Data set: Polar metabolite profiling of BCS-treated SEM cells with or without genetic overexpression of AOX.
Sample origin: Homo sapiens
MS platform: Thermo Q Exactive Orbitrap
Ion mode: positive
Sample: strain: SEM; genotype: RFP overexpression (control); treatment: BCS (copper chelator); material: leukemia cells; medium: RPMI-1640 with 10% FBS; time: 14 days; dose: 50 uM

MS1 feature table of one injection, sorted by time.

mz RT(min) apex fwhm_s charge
98.983 8.89 1.1e5 13 -
218.110 8.89 8.4e4 36 -
437.008 8.89 8.3e4 6 -
120.044 8.89 7.5e4 7 -
408.091 8.89 7.5e4 31 -
249.184 8.89 5.4e4 32 -
173.164 8.89 5.0e4 30 -
293.195 8.89 4.7e4 33 -
132.035 8.89 4.5e4 7 -
272.185 8.89 3.6e4 24 -
128.143 8.91 3.4e5 176 -
95.101 8.91 6.8e4 19 -
281.097 8.94 2.9e5 7 -
294.108 8.94 2.8e5 10 1
175.072 8.94 2.7e5 10 -
309.128 8.94 1.2e5 9 -
123.080 8.94 8.5e4 21 -
176.080 8.94 8.1e4 6 -
191.127 8.94 6.7e4 41 -
537.165 8.94 6.2e4 36 -
152.128 8.94 5.6e4 36 -
442.126 8.96 5.5e5 6 -
450.102 8.96 4.4e5 4 -
159.051 8.96 3.8e5 7 -
259.107 8.96 3.5e5 9 -
270.053 8.96 2.0e5 19 -
248.016 8.96 1.9e5 10 -
392.061 8.96 1.6e5 19 -
230.095 8.96 1.6e5 9 -
290.133 8.96 1.4e5 12 -
415.026 8.96 1.4e5 15 -
86.096 8.96 1.3e5 9 -
71.073 8.96 1.2e5 9 -
544.173 8.96 9.5e4 13 -
109.101 8.96 7.0e4 12 -
115.075 8.96 4.3e4 35 -
184.073 8.98 4.7e5 13 -
208.045 8.98 3.1e5 18 -
173.055 8.98 3.0e5 15 -
297.056 8.98 2.8e5 7 -
412.087 8.98 2.5e5 34 -
84.043 8.98 2.3e5 12 -
415.061 8.98 2.2e5 24 -
101.016 8.98 2.1e5 10 -
411.103 8.98 1.5e5 19 -
319.061 8.98 1.5e5 10 -
207.047 8.98 1.4e5 15 -
345.054 8.98 1.4e5 9 -
266.086 8.98 1.4e5 6 -
316.058 8.98 1.3e5 32 -
127.019 8.98 1.2e5 18 -
358.055 8.98 1.2e5 15 -
419.108 8.98 1.1e5 16 -
488.233 8.98 1.1e5 9 -
508.108 8.98 1.1e5 6 -
306.080 8.98 1.1e5 13 -
518.060 8.98 1.0e5 7 -
415.006 8.98 9.4e4 31 -
132.028 8.98 9.0e4 15 -
414.043 8.98 9.0e4 22 -
150.064 8.98 8.9e4 9 -
426.102 8.98 8.9e4 16 -
212.164 8.98 8.5e4 25 -
83.270 8.98 8.4e4 34 -
296.096 8.98 6.3e4 10 -
142.086 8.98 6.0e4 42 -
430.107 8.98 5.5e4 7 -
96.044 8.98 5.2e4 13 -
156.029 9.01 5.4e5 15 -
146.044 9.01 5.0e5 13 -
190.034 9.01 4.7e5 16 -
393.080 9.01 4.5e5 21 -
523.047 9.01 3.9e5 9 -
398.030 9.01 3.5e5 13 -
233.076 9.01 3.0e5 27 -
399.031 9.01 2.9e5 15 -
611.080 9.01 2.7e5 15 -
736.095 9.01 2.5e5 12 -
376.065 9.01 2.4e5 18 -
376.049 9.01 2.3e5 9 -
168.011 9.01 2.2e5 13 -
231.097 9.01 2.2e5 19 -
387.034 9.01 2.1e5 9 -
278.086 9.01 1.8e5 22 -
215.066 9.01 1.6e5 13 -
263.075 9.01 1.4e5 7 -
305.058 9.01 1.4e5 29 -
758.072 9.01 1.3e5 16 -
176.055 9.01 1.2e5 35 -
374.038 9.01 1.2e5 24 -
293.039 9.01 9.9e4 9 -
377.987 9.01 8.8e4 7 -
393.092 9.01 8.0e4 13 -
883.087 9.01 7.9e4 9 -
384.074 9.01 7.7e4 15 -
227.102 9.01 7.0e4 13 -
648.056 9.01 6.7e4 7 -
228.231 9.01 6.7e4 36 -
213.093 9.01 6.2e4 22 -
184.180 9.01 6.0e4 39 -
79.021 9.01 5.6e4 39 -
73.065 9.01 5.4e4 39 -
414.058 9.03 4.8e5 21 -
501.065 9.03 4.3e5 9 1
773.068 9.03 3.9e5 9 1
333.568 9.03 3.8e5 7 -
195.069 9.03 2.4e5 18 -
108.011 9.03 2.2e5 10 -
273.018 9.03 2.2e5 9 -
485.074 9.03 2.0e5 15 -
626.074 9.03 2.0e5 7 -
568.054 9.03 1.9e5 13 -
128.034 9.03 1.9e5 18 -
362.019 9.03 1.4e5 15 -
253.032 9.03 1.4e5 9 -
861.104 9.03 1.3e5 9 -
222.097 9.03 1.3e5 13 -
439.032 9.03 1.1e5 12 -
366.064 9.03 9.9e4 13 -
233.112 9.03 9.5e4 16 -
437.089 9.03 9.0e4 9 -
293.097 9.03 7.9e4 13 -
231.060 9.03 6.0e4 9 -
351.054 9.06 3.2e5 18 -
167.048 9.06 3.1e5 13 -
389.009 9.06 2.2e5 15 -
146.980 9.06 2.1e5 19 -
143.048 9.06 1.3e5 12 -
405.207 9.06 1.2e5 12 -
195.052 9.06 9.3e4 9 -
502.029 9.06 8.4e4 9 -
395.024 9.08 2.8e5 24 -
218.065 9.08 2.6e5 18 -
72.080 9.08 2.3e5 7 -
214.995 9.08 2.0e5 31 -
500.054 9.08 1.7e5 16 -
139.019 9.08 1.1e5 10 -
182.027 9.08 1.1e5 12 -
610.083 9.08 8.2e4 7 -
433.328 9.11 2.4e5 105 -
240.047 9.11 2.0e5 13 -
149.080 9.11 1.9e5 7 -
449.035 9.11 1.5e5 10 -
115.039 9.11 1.4e5 18 -
124.039 9.11 8.5e4 19 -
279.092 9.11 5.3e4 7 -
85.028 9.13 5.1e5 21 -
92.016 9.13 5.1e5 13 -
111.007 9.13 5.0e5 15 -
367.002 9.13 4.6e5 13 -
369.083 9.13 3.2e5 18 1
374.128 9.13 3.2e5 10 -
386.091 9.13 2.7e5 25 -
272.042 9.13 2.2e5 22 -
322.075 9.13 1.6e5 29 -
377.050 9.13 1.5e5 16 -
154.049 9.13 1.1e5 24 -
276.070 9.13 1.0e5 27 -
250.055 9.13 7.1e4 13 -
430.062 9.16 4.3e5 24 -
97.028 9.16 3.4e5 13 -
375.051 9.16 2.5e5 18 -
426.045 9.16 2.0e5 12 -
310.038 9.16 1.9e5 15 -
588.083 9.16 1.9e5 15 -
177.032 9.16 1.8e5 10 -
593.038 9.16 1.4e5 22 -
218.995 9.16 1.3e5 22 -
171.054 9.16 1.2e5 9 -
575.026 9.16 1.2e5 7 -
508.052 9.16 1.2e5 16 -
258.519 9.16 1.1e5 13 -
436.020 9.16 1.1e5 27 -
229.117 9.16 9.3e4 15 -
200.037 9.16 8.8e4 10 -
561.090 9.16 7.3e4 9 -
182.057 9.18 1.9e5 10 -
367.147 9.18 1.7e5 12 -
248.034 9.18 1.7e5 15 -
258.053 9.18 1.6e5 35 -
470.074 9.18 1.3e5 9 -
554.111 9.18 1.2e5 19 -
570.071 9.18 1.1e5 19 -
218.110 9.18 7.6e4 12 -
146.092 9.21 4.5e5 13 -
130.042 9.21 3.7e5 9 -
147.067 9.21 3.6e5 16 -
176.066 9.21 3.3e5 9 -
413.036 9.21 3.0e5 22 -
85.051 9.21 2.4e5 7 -
341.041 9.21 1.9e5 22 -
170.050 9.21 1.7e5 15 -
159.040 9.21 1.7e5 9 -
532.087 9.21 1.1e5 9 -
167.106 9.21 8.6e4 38 -
158.153 9.23 4.4e5 16 -
566.057 9.23 1.8e5 31 -
738.128 9.23 1.8e5 22 -
276.039 9.23 1.3e5 7 -
508.037 9.23 1.3e5 9 -
199.026 9.23 1.2e5 7 -
232.081 9.23 1.1e5 16 -
175.005 9.23 9.7e4 25 -
370.095 9.23 8.5e4 12 -
619.031 9.23 7.4e4 18 -
116.107 9.23 6.6e4 19 -
85.052 9.25 3.5e5 6 -
364.054 9.25 2.3e5 12 2
258.071 9.25 2.2e5 12 -
368.047 9.25 2.0e5 10 -
377.026 9.25 1.4e5 25 -
737.131 9.25 1.2e5 13 -
73.788 9.25 1.1e5 10 -
456.059 9.25 1.0e5 32 -
168.122 9.25 9.8e4 19 -
391.016 9.28 3.2e5 28 -
220.081 9.28 2.3e5 12 -
391.046 9.28 2.3e5 31 -
178.122 9.28 2.1e5 12 -
112.039 9.28 2.1e5 16 -
507.124 9.28 1.8e5 13 -
200.068 9.28 1.8e5 12 -
80.049 9.28 1.7e5 16 -
751.052 9.28 1.0e5 13 -
560.054 9.28 9.6e4 13 -
393.288 9.28 8.6e4 129 -
123.055 9.30 4.8e5 12 -
372.042 9.30 3.8e5 15 2
130.011 9.30 3.5e5 12 -
864.118 9.30 1.8e5 10 -
847.126 9.30 1.4e5 6 -
75.031 9.30 1.3e5 7 -
468.045 9.30 1.0e5 9 -
115.075 9.30 7.7e4 15 -
102.127 9.33 4.2e5 15 -
409.075 9.33 3.4e5 18 -
73.789 9.33 2.8e5 9 -
198.052 9.33 1.4e5 10 -
200.037 9.33 9.4e4 22 -
416.065 9.35 2.9e5 19 -
190.118 9.35 1.9e5 7 -
70.028 9.35 1.8e5 9 -
559.054 9.35 1.3e5 6 -
173.091 9.35 1.2e5 22 -
553.995 9.35 9.4e4 9 -
248.076 9.35 9.3e4 9 -
152.016 9.35 9.0e4 13 -
452.319 9.35 8.6e4 61 -
155.042 9.38 3.7e5 12 -
301.113 9.38 3.5e5 10 -
742.088 9.38 3.1e5 22 -
157.060 9.38 2.8e5 10 -
317.076 9.38 2.3e5 9 -
744.087 9.38 2.2e5 21 -
686.089 9.38 1.5e5 9 -
240.047 9.38 1.4e5 7 -
98.023 9.38 1.1e5 9 -
176.091 9.38 7.0e4 19 -
151.111 9.38 5.6e4 22 -
567.050 9.40 3.9e5 31 1
184.073 9.40 3.0e5 9 -
281.060 9.40 2.9e5 13 -
693.128 9.40 2.9e5 21 -
263.086 9.40 2.3e5 7 -
415.026 9.40 2.0e5 18 -
324.091 9.40 1.9e5 21 -
292.971 9.40 1.3e5 31 -
460.018 9.40 9.9e4 7 -
274.103 9.40 8.7e4 13 -
571.083 9.40 8.4e4 9 -
115.050 9.40 7.5e4 13 -
696.132 9.40 6.1e4 7 -
81.044 9.40 4.5e4 31 -
418.959 9.43 4.4e5 6 -
206.065 9.43 4.1e5 12 -
116.070 9.43 3.4e5 12 -
461.014 9.43 3.4e5 10 -
398.014 9.43 3.4e5 34 -
234.076 9.43 2.9e5 10 -
323.143 9.43 2.1e5 9 -
365.103 9.43 2.1e5 12 -
203.066 9.43 1.9e5 35 -
457.156 9.43 1.3e5 10 -
293.097 9.43 1.2e5 10 -
321.091 9.43 1.1e5 25 -
338.093 9.43 1.1e5 10 -
439.032 9.43 1.0e5 10 -
392.061 9.43 9.9e4 16 -
445.976 9.43 9.7e4 43 -
132.102 9.43 9.3e4 31 -
303.081 9.43 9.0e4 7 -
406.112 9.43 8.8e4 7 -
208.103 9.43 8.4e4 6 -
207.047 9.43 8.2e4 9 -
347.056 9.43 7.6e4 6 -
417.065 9.43 7.1e4 7 -
182.027 9.43 7.1e4 12 -
163.071 9.43 7.0e4 9 -
319.061 9.43 6.9e4 9 -
245.076 9.43 4.7e4 12 -
233.026 9.45 3.6e5 7 -
473.117 9.45 3.4e5 10 -
417.042 9.45 2.5e5 12 -
333.105 9.45 2.4e5 13 -
450.102 9.45 1.9e5 6 -
160.060 9.45 1.5e5 15 -
301.051 9.45 1.4e5 6 -
178.070 9.45 1.3e5 37 -
540.136 9.45 1.2e5 7 -
345.041 9.45 1.0e5 7 -
245.112 9.45 1.0e5 7 -
134.044 9.45 9.3e4 6 -
231.010 9.45 8.5e4 12 -
212.052 9.48 5.1e5 7 -
90.091 9.48 3.6e5 31 -
364.103 9.48 2.9e5 6 -
96.044 9.48 2.6e5 13 -
427.097 9.48 2.3e5 13 -
466.097 9.48 2.3e5 4 -
172.060 9.48 1.4e5 12 -
126.055 9.48 1.1e5 19 -
240.107 9.48 1.0e5 18 -
610.177 9.48 9.6e4 98 -
145.049 9.48 8.8e4 15 -
115.039 9.48 7.9e4 9 -
160.096 9.48 5.0e4 9 -
361.181 9.50 3.7e5 13 1
298.038 9.50 1.2e5 10 -
432.053 9.50 8.7e4 9 -
221.003 9.50 8.5e4 10 -
172.096 9.50 6.8e4 22 -
426.102 9.50 6.6e4 7 -
120.044 9.53 1.6e5 10 -
442.974 9.53 1.1e5 9 -
100.075 9.53 1.0e5 24 -
214.180 9.53 5.2e4 10 -
267.097 9.55 3.8e5 12 -
666.128 9.55 3.3e5 13 1
101.059 9.55 1.7e5 18 -
159.112 9.55 4.9e4 16 -
148.053 9.58 3.5e5 15 -
249.107 9.58 3.5e5 6 -
441.160 9.58 2.8e5 6 -
247.092 9.58 2.7e5 6 -
231.097 9.58 2.6e5 7 -
508.108 9.58 2.2e5 13 -
358.070 9.58 1.9e5 16 -
132.076 9.58 1.7e5 9 -
222.097 9.58 7.8e4 18 -
241.154 9.58 7.5e4 18 -
204.086 9.58 5.4e4 10 -
537.165 9.58 5.1e4 10 -
207.123 9.58 4.0e4 7 -
136.075 9.58 3.8e4 9 -
76.039 9.60 5.0e5 13 -
135.101 9.60 5.0e5 274 -
88.112 9.60 3.3e5 21 -
227.113 9.60 2.2e5 12 -
143.056 9.60 1.9e5 18 -
119.089 9.60 1.7e5 130 -
148.039 9.60 1.0e5 9 -
155.106 9.60 9.7e4 106 -
377.048 9.60 9.5e4 13 -
175.071 9.60 8.1e4 10 -
79.043 9.60 7.0e4 13 -
227.183 9.60 6.8e4 18 -
169.085 9.60 6.4e4 12 -
300.200 9.60 6.2e4 18 -
269.210 9.60 5.9e4 18 -
386.190 9.60 5.8e4 10 -
198.112 9.60 5.3e4 13 -
173.164 9.60 4.9e4 7 -
92.046 9.60 4.9e4 10 -
708.503 9.60 4.6e4 9 -
211.096 9.60 4.6e4 9 -
71.085 9.60 4.1e4 6 -
277.199 9.60 4.1e4 7 -
71.084 9.60 3.9e4 12 -
130.044 9.63 4.8e5 9 -
148.107 9.63 2.3e5 10 -
85.028 9.63 2.1e5 13 -
148.070 9.63 1.4e5 13 -
202.180 9.63 1.3e5 48 -
122.071 9.63 1.2e5 22 -
260.075 9.63 1.2e5 9 -
255.008 9.63 1.0e5 16 -
721.500 9.63 9.9e4 46 -
457.302 9.63 9.1e4 24 -
145.097 9.63 8.1e4 12 -
164.143 9.63 6.5e4 15 -
150.076 9.63 5.9e4 6 -
106.086 9.63 5.8e4 16 -
384.293 9.63 5.2e4 7 -
91.054 9.63 5.2e4 22 -
110.060 9.63 4.6e4 18 -
310.110 9.63 4.4e4 22 -
177.112 9.63 4.3e4 9 -
371.040 9.65 3.7e5 12 -
153.070 9.65 2.9e5 10 -
83.060 9.65 2.5e5 168 -
